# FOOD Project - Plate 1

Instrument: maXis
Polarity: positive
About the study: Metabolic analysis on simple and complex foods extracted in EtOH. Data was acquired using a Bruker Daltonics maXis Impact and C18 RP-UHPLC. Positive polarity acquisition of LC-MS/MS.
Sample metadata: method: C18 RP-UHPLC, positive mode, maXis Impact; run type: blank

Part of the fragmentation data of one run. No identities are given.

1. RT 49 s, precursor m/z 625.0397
strong (>30%): 622.029
medium (5-30%): 623.032 540.006

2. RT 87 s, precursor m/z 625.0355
strong (>30%): 622.029
medium (5-30%): 623.032 540.006

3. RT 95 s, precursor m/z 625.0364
strong (>30%): 622.029
medium (5-30%): 623.032 540.006

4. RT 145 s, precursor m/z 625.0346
strong (>30%): 622.029
medium (5-30%): 623.032 540.005

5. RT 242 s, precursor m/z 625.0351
strong (>30%): 622.029
medium (5-30%): 623.032 540.006

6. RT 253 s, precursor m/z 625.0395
strong (>30%): 622.029
medium (5-30%): 623.032 540.006

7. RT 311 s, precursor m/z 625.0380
strong (>30%): 622.030
medium (5-30%): 623.032 540.006

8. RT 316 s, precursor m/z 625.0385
strong (>30%): 622.029
medium (5-30%): 623.032 540.006

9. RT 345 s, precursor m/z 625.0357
strong (>30%): 622.029
medium (5-30%): 623.033 540.007

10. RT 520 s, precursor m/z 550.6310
strong (>30%): 550.628
medium (5-30%): 550.535

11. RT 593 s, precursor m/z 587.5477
strong (>30%): 587.549
weak (<5%): 135.003

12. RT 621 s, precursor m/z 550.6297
strong (>30%): 550.630
medium (5-30%): 493.997
